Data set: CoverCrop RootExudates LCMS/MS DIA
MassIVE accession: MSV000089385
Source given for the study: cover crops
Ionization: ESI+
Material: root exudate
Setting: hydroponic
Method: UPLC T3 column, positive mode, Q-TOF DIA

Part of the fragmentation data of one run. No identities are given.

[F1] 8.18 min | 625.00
strong (>30%): 411.1992
medium (5-30%): 84.9600 91.0549 123.0809 160.0763 201.0475 207.0655 256.1005 257.1072 265.1080 279.0943 302.2850 312.2695 314.2845 316.3003 326.2842 327.1429 328.3006 333.2031 335.2197 391.2443 393.2607 399.2005 401.1733 409.1841 412.2029 423.2007 509.2725

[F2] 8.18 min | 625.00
strong (>30%): 160.0764 314.2851 411.1994
medium (5-30%): 84.9601 91.0551 105.0706 119.0858 123.0804 201.0468 207.0653 256.1005 257.1072 265.1064 279.0946 302.2851 312.2695 316.2997 326.2845 328.3010 333.2039 335.2196 391.2463 393.2606 401.1738 409.1863 412.2031 433.2566 509.2778

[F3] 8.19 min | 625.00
strong (>30%): 160.0762 314.2847 401.1729 411.1993
medium (5-30%): 84.9599 91.0542 119.0857 123.0814 135.0806 201.0474 256.1001 257.1071 265.1069 279.0942 302.2855 316.3002 326.2854 328.3000 333.2043 335.2211 391.2462 402.1766 409.1843 412.2027 423.2018 433.2575 447.2697 487.1733

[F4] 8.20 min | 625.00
strong (>30%): 160.0763 314.2845 401.1727 411.1993
medium (5-30%): 84.9601 91.0545 123.0816 201.0470 207.0654 256.1004 257.1074 265.1070 279.0937 302.2848 304.3012 312.2695 316.3000 326.2854 328.2996 333.2048 335.2202 357.2239 391.2455 393.2242 402.1761 409.1849 412.2044 423.2000

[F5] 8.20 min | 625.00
strong (>30%): 401.1720 411.1989
medium (5-30%): 84.9599 91.0546 119.0859 123.0810 160.0761 201.0470 207.0666 212.2375 257.1077 279.0939 302.2855 304.3005 314.2845 316.3007 326.2837 328.3001 333.2025 335.2187 337.2352 357.2238 391.2464 393.2253 402.1758 409.1842 412.2019 423.1997

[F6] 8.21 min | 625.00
strong (>30%): 304.2996 401.1728 411.1988
medium (5-30%): 84.9604 91.0546 105.0704 119.0857 123.0807 160.0761 201.0469 212.2377 256.1018 257.1078 279.0939 302.2850 312.2690 314.2849 316.3004 326.2850 328.3005 333.2038 335.2192 337.2343 357.2257 391.2451 393.2262 402.1762 412.2032

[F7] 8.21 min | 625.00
strong (>30%): 84.9597 91.0545 304.3007 401.1733 411.2005
medium (5-30%): 58.0654 77.0390 81.0706 95.0861 107.0859 119.0860 123.0807 160.0762 201.0470 212.2380 279.0938 302.2847 314.2852 326.2851 328.3016 333.2050 335.2189 337.2362 357.2249 375.2513 391.2455 402.1772 615.3148

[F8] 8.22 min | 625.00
strong (>30%): 91.0541 160.0757 304.3000 314.2844 375.2499 401.1725 411.1992
medium (5-30%): 84.9600 119.0861 201.0470 212.2374 257.1073 279.0937 302.2853 316.2996 317.2472 326.2841 328.3000 333.2031 335.2196 337.2349 357.2228 391.2449 393.2253 402.1759 412.2026 437.1948 615.3142

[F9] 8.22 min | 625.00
strong (>30%): 160.0761 201.0469 279.0939 314.2839 375.2504 401.1725 411.1990 437.1935
medium (5-30%): 84.9601 91.0545 119.0857 123.0807 282.2222 289.2532 302.2842 304.3003 316.3010 317.2477 326.2841 328.2996 333.2039 335.2190 337.2350 376.2544 391.2464 402.1747 412.2027 615.3143

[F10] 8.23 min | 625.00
strong (>30%): 160.0761 314.2850 375.2505 401.1726 411.1991 437.1939
medium (5-30%): 84.9600 91.0547 119.0856 123.0811 201.0469 279.0944 289.2527 302.2853 304.2997 316.3000 317.2477 326.2846 328.3000 333.2042 335.2192 337.1049 376.2532 391.2466 402.1755 412.2024 438.1978 615.3129

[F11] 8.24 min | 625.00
strong (>30%): 160.0764 314.2847 337.1049 375.2495 401.1726 411.1992 437.1950
medium (5-30%): 84.9602 91.0545 95.0861 105.0707 107.0863 119.0862 123.0806 201.0474 279.0944 289.2540 302.2846 316.2995 317.2483 326.2849 328.3006 333.2035 335.2196 376.2545 391.2440 402.1772 412.2022

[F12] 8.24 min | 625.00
strong (>30%): 337.1055 401.1729 411.2004
medium (5-30%): 77.0385 84.9604 91.0543 105.0339 105.0710 119.0861 123.0809 160.0761 201.0479 279.0940 302.2862 314.2849 316.3006 317.2485 326.2846 328.3002 333.2036 335.2216 338.1083 375.2498 391.2452 402.1780 412.2031 437.1940 615.3174

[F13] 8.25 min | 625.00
strong (>30%): 337.1049 411.1989
medium (5-30%): 77.0387 84.9602 91.0544 105.0337 119.0862 123.0811 149.0609 160.0760 201.0467 279.0942 302.2848 314.2845 316.3005 326.2849 328.3001 333.2042 335.2184 338.1084 375.2484 391.2442 401.1725 412.2026 437.1955
weak (<5%): 207.0665 402.1778 615.3144

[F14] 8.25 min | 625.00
strong (>30%): 337.1052
medium (5-30%): 77.0389 84.9598 105.0338 149.0597 160.0760 201.0472 255.2327 279.0942 314.2848 316.3006 326.2855 328.3006 335.2212 338.1089 401.1726 411.2002
weak (<5%): 91.0542 119.0863 123.0813 160.9917 207.0660 302.2849 333.2034 391.2469 412.2029 429.2810 615.3152

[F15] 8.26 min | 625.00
strong (>30%): 337.1053
medium (5-30%): 77.0390 84.9601 105.0339 149.0604 160.0760 201.0471 255.2323 279.0937 314.2845 316.2999 326.2850 328.3005 338.1089 401.1736 411.1992
weak (<5%): 91.0546 123.0809 160.9912 243.1748 256.2356 302.2849 333.2050 335.2194 391.2453 412.2024 429.2809 615.3128

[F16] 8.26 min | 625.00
strong (>30%): 337.1050
medium (5-30%): 77.0390 84.9598 105.0337 149.0600 160.0762 201.0468 255.2323 279.0942 314.2854 316.3000 326.2852 328.3005 338.1089 401.1729 411.1994 412.2028
weak (<5%): 91.0544 123.0809 160.9915 243.1747 302.2839 333.2051 335.2191 391.2452 402.1760 429.2807 615.3134

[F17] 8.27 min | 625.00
strong (>30%): 337.1057 401.1732 411.1998
medium (5-30%): 77.0392 84.9600 91.0551 105.0338 123.0807 149.0609 160.0760 201.0467 208.1697 255.2323 256.2363 279.0947 302.2852 314.2847 316.2996 326.2844 328.3003 333.2048 335.2198 338.1094 391.2464 402.1772 412.2026 429.2809
weak (<5%): 312.2696

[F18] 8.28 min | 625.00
strong (>30%): 255.2319 337.1049 401.1722 411.1989
medium (5-30%): 77.0390 84.9600 91.0546 105.0336 123.0812 160.0760 201.0467 208.1703 279.0935 302.2854 314.2851 316.2997 326.2846 328.3008 333.2036 335.2190 337.2358 338.1087 391.2449 401.2521 402.1764 412.2025 429.2796 447.2719

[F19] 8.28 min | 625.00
strong (>30%): 337.1054 401.1726 411.2001
medium (5-30%): 84.9600 91.0548 95.0860 123.0801 160.0763 201.0469 207.0660 208.1697 255.2328 279.0941 302.2846 314.2847 316.2998 326.2842 328.3000 333.2042 335.2189 337.2355 367.1374 391.2443 401.2499 402.1759 429.2784 433.2559 447.2711

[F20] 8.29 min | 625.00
strong (>30%): 401.1728 401.2504
medium (5-30%): 84.9599 91.0545 119.0860 123.0803 160.0760 201.0472 207.0649 279.0942 302.2846 314.2854 316.2999 326.2839 328.3000 333.2030 335.2193 337.1063 337.2346 367.1358 391.2447 402.1761 411.2003 429.2828 447.2730 453.1731 497.2372 539.2100

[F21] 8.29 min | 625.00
strong (>30%): 160.0760 201.0470 279.0940 314.2838 328.3006 401.1731 401.2501
medium (5-30%): 84.9600 119.0853 123.0805 155.0711 210.0866 281.1000 302.2842 316.2991 326.2838 333.2032 335.2188 337.2357 367.1365 391.2467 402.1761 411.1994 447.2734 453.1737 485.2514 497.2364 539.2098

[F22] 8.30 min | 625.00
strong (>30%): 84.9600 160.0759 201.0470 279.0943 302.2849 314.2843 316.3000 326.2844 328.2999 333.2025 335.2195 367.1363 401.1728 401.2508 411.1991 453.1728 497.2369 539.2111
medium (5-30%): 91.0550 95.0864 123.0811 207.0666 210.0870 281.1009 391.2451 402.1751 447.2727 485.2526

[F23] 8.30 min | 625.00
strong (>30%): 84.9600 123.0799 160.0764 201.0469 210.0872 279.0941 302.2839 314.2845 316.3001 326.2841 328.3010 333.2042 335.2204 367.1365 391.2441 401.1715 401.2502 411.2000 453.1747 485.2519 497.2363
medium (5-30%): 91.0538 105.0703 109.1017 119.0858 121.1011 130.0661 447.2715

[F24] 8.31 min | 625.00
strong (>30%): 84.9603 91.0544 123.0800 160.0760 201.0467 210.0865 279.0941 302.2849 314.2841 316.2994 326.2845 328.3002 333.2027 335.2184 391.2426 401.2500 411.1988 485.2512 497.2360
medium (5-30%): 95.0858 105.0705 119.0856 121.1005 130.0658 207.0658 363.2502 447.2709 459.2618

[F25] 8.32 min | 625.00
strong (>30%): 84.9601 91.0544 119.0859 123.0812 160.0761 201.0467 207.0656 210.0874 279.0938 302.2856 314.2850 316.3001 317.1708 326.2843 328.3002 333.2038 335.2199 391.2451 411.1996 485.2509 497.2362
medium (5-30%): 95.0858 105.0704 107.0860 121.1008 130.0661 133.1008 213.1413

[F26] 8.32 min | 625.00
strong (>30%): 84.9599 91.0547 119.0861 123.0807 160.0761 201.0470 207.0652 210.0867 265.1063 279.0947 302.2854 314.2848 316.3006 317.1737 326.2852 328.2997 333.2040 335.2197 391.2463 411.1986 447.2721 497.2361
medium (5-30%): 107.0861 121.1007 133.1006 213.1420 359.2184 417.2731

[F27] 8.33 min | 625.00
strong (>30%): 84.9601 91.0546 119.0859 123.0802 133.1009 160.0756 201.0471 207.0653 210.0865 265.1075 279.0934 314.2841 316.3002 326.2838 328.2998 333.2039 335.2191 391.2439 411.1992 419.1484 497.2365 553.1835
medium (5-30%): 121.1016 281.0844 302.2847 317.1721 319.2242 381.2601

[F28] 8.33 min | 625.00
strong (>30%): 84.9602 91.0545 123.0814 160.0765 201.0471 207.0662 210.0864 265.1079 279.0942 281.0828 314.2839 316.3004 326.2846 328.3001 333.2039 335.2185 381.2608 391.2455 411.2021 419.1501 497.2368 553.1836
medium (5-30%): 95.0864 119.0856 121.1016 302.2852 393.2612 417.2809

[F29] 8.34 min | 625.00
strong (>30%): 84.9600 123.0812 160.0762 201.0465 207.0660 210.0870 265.1078 279.0935 281.0827 290.2834 314.2844 316.2997 326.2851 328.3001 333.2041 335.2190 381.2595 391.2459 411.2007 419.1484 497.2362 553.1818 617.3302
medium (5-30%): 91.0548 95.0862 119.0854 302.2853 447.2729

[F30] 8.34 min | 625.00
strong (>30%): 84.9600 123.0810 160.0763 201.0467 207.0663 210.0864 265.1072 279.0948 290.2860 314.2845 316.2996 326.2848 328.3000 333.2043 335.2196 391.2459 419.1499 445.2754 497.2370 553.1830 617.3301
medium (5-30%): 95.0854 119.0863 281.0829 302.2847 381.2619 411.2014 447.2728

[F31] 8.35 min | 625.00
strong (>30%): 84.9604 160.0763 201.0469 210.0863 265.1069 279.0944 314.2848 316.3000 326.2841 328.3001 445.2758 497.2357
medium (5-30%): 91.0545 119.0859 123.0813 207.0652 259.0880 290.2844 333.2038 335.2205 351.1823 391.2456 397.1840 446.2788 471.1664 498.2401 529.2784 617.3279

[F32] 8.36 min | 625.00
strong (>30%): 160.0761 201.0470 210.0862 279.0937 328.2997 445.2762 497.2364
medium (5-30%): 84.9602 91.0543 95.0858 119.0860 123.0805 207.0657 259.0875 265.1069 302.2856 314.2840 316.2994 326.2843 333.2040 335.2187 391.2452 397.1849 413.3488 446.2802 471.1646 498.2401 529.2767

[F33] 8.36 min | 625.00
strong (>30%): 160.0758 210.0861 279.0948 328.3001 397.1833 445.2767 497.2355
medium (5-30%): 84.9600 91.0540 119.0855 123.0809 185.1532 201.0468 207.0653 259.0872 265.1080 302.2839 314.2841 316.2993 326.2850 327.1671 333.2047 335.2195 351.1841 391.2447 446.2802 498.2397 529.2759

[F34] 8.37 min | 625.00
strong (>30%): 84.9606 160.0762 201.0469 210.0866 279.0940 314.2852 327.1682 328.2999 397.1845 445.2767 497.2359
medium (5-30%): 91.0546 123.0804 207.0651 259.0880 265.1074 300.2897 302.2851 316.2998 326.2841 335.2177 351.1815 391.2466 398.1865 446.2805 447.2747 498.2398 529.2774

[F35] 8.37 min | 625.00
strong (>30%): 160.0761 201.0471 210.0864 279.0941 327.1688 328.3008 397.1840 412.3218 445.2759 497.2365
medium (5-30%): 84.9600 91.0547 95.0863 123.0808 207.0657 265.1078 300.2869 314.2841 316.3002 326.2845 333.2037 335.2196 340.3011 342.1800 391.2451 398.1873 498.2421 529.2769

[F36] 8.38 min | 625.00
strong (>30%): 327.1674 397.1833 412.3206 445.2762 497.2357
medium (5-30%): 84.9600 91.0551 119.0861 123.0807 160.0762 201.0462 207.0659 210.0871 265.1072 279.0945 302.2844 314.2844 316.3000 326.2851 328.3005 333.2034 335.2183 340.2994 342.1797 391.2459 398.1867 413.3249 498.2398

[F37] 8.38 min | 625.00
strong (>30%): 160.0762 327.1675 397.1840 412.3215 497.2366
medium (5-30%): 84.9601 91.0549 119.0858 123.0817 149.0240 201.0472 207.0666 210.0879 265.1081 279.0947 302.2870 314.2845 316.3005 326.2849 328.3006 333.2056 335.2202 340.2997 342.1799 391.2448 398.1885 413.3241 445.2745

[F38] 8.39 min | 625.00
strong (>30%): 84.9599 160.0761 201.0470 265.1078 279.0939 327.1680 328.3002 397.1832 412.3206 497.2364
medium (5-30%): 91.0547 109.1012 123.0811 149.0234 207.0649 256.1691 314.2845 316.3002 326.2840 333.2041 335.2191 340.2993 342.1791 363.2504 381.2614 398.1872 413.3230 471.1677

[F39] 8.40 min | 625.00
strong (>30%): 84.9599 149.0237 160.0763 201.0473 207.0658 265.1087 279.0944 314.2851 316.3004 326.2845 327.1694 328.3000 335.2185 381.2619 397.1837 412.3209 497.2371 619.1838
medium (5-30%): 123.0814 229.0484 256.1700 302.2856 333.2039 340.3018 413.1237 429.1889 471.1657 573.3033

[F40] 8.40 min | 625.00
strong (>30%): 84.9599 149.0231 160.0760 201.0471 207.0656 229.0470 265.1079 279.0936 314.2850 316.2997 326.2848 328.2998 335.2195 381.2610 397.1849 413.1228 429.1889 471.1679 489.3021 497.2362 573.3037 619.1807
medium (5-30%): 91.0544 123.0807 256.1704 333.2032 340.2999 412.3217

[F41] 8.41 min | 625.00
strong (>30%): 84.9602 149.0235 160.0759 201.0473 207.0658 229.0480 265.1078 279.0948 314.2847 316.3007 326.2842 328.3000 335.2193 381.2608 413.1237 429.1888 471.1659 489.3029 497.2367 573.3038 619.1812
medium (5-30%): 123.0809 210.0874 282.2219 302.2869 333.2044 490.3080 620.1851

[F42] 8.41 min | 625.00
strong (>30%): 149.0236 160.0761 201.0471 207.0655 229.0473 265.1073 279.0944 328.3001 429.1886 489.3025 497.2361 573.3019 619.1812
medium (5-30%): 84.9602 123.0808 185.1530 282.2220 314.2842 316.3003 326.2849 335.2197 355.0813 381.2616 413.1235 471.1647 490.3064 620.1849 621.4174

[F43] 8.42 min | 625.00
strong (>30%): 149.0234 160.0761 207.0656 265.1076 328.3001 429.1880 489.3026 497.2347 619.1805
medium (5-30%): 84.9599 123.0812 185.1535 201.0469 210.0861 229.0472 279.0932 314.2840 316.2997 326.2846 335.2189 355.0822 413.1228 471.1654 490.3057 498.2386 573.3046 620.1839 621.4177

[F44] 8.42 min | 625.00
strong (>30%): 149.0237 160.0762 207.0656 265.1073 328.3005 429.1887 489.3031 497.2356 619.1815
medium (5-30%): 84.9599 123.0808 185.1540 201.0469 210.0868 229.0475 279.0935 314.2852 316.3014 326.2845 335.2191 355.0814 413.1248 471.1660 490.3065 498.2406 573.3038 620.1850 621.4186

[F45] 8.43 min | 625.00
strong (>30%): 149.0237 160.0754 201.0471 207.0657 210.0865 229.0474 265.1071 279.0936 328.2994 489.3026 497.2355 619.1804 621.4165
medium (5-30%): 84.9598 123.0808 185.1535 255.1475 314.2843 316.3001 326.2848 335.2190 355.0811 413.1227 429.1890 471.1642 490.3058 498.2401 620.1853

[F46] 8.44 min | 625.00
strong (>30%): 149.0234 160.0760 201.0467 207.0656 210.0866 265.1074 279.0941 328.2999 489.3019 497.2358 619.1818 621.4172
medium (5-30%): 84.9597 110.0341 123.0816 229.0480 255.1494 314.2850 316.3011 319.1542 326.2844 335.2185 340.3003 351.1803 413.1231 429.1900 471.1649 498.2393

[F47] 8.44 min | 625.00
strong (>30%): 160.0758 207.0650 210.0867 279.0940 497.2357 619.1814 621.4174
medium (5-30%): 84.9599 91.0548 110.0338 123.0810 149.0231 201.0468 229.0467 265.1073 314.2845 316.3005 319.1522 326.2845 328.3006 335.2188 340.3004 351.1800 413.1234 429.1894 489.3003 498.2392 617.3309

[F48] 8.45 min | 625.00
strong (>30%): 149.0235 160.0757 207.0658 210.0865 279.0943 328.3004 497.2362 617.3288 619.1812 621.4176
medium (5-30%): 84.9599 91.0546 201.0462 229.0476 265.1080 290.2856 314.2852 316.3002 319.1550 326.2842 335.2200 340.3008 347.2201 351.1807 429.1892 498.2403 618.3324 622.4217

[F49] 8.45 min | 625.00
strong (>30%): 84.9599 149.0235 160.0759 201.0471 207.0655 210.0861 265.1077 279.0941 328.3004 423.1989 429.1886 497.2361 515.2627 533.3289 617.3285 619.1807 621.4175
medium (5-30%): 229.0471 314.2830 316.3005 326.2844 335.2167 340.3005 347.2190 351.1809 498.2401 618.3332 622.4213

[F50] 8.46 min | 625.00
strong (>30%): 149.0232 160.0757 207.0655 210.0868 279.0941 328.3004 423.1991 429.1886 497.2357 515.2626 533.3284 617.3293 619.1808 621.4174
medium (5-30%): 84.9601 123.0813 201.0468 229.0476 265.1071 314.2840 316.3002 335.2183 340.3011 347.2198 424.2016 516.2666 618.3337 622.4202

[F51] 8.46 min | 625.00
strong (>30%): 423.1994 515.2627 533.3282 621.4174
medium (5-30%): 84.9598 149.0237 160.0767 185.1536 201.0470 207.0655 210.0871 265.1080 276.1017 279.0943 314.2849 316.3002 328.3003 340.2987 347.2199 424.2025 429.1888 497.2359 516.2656 534.3323 617.3293 618.3322 619.1801 622.4213
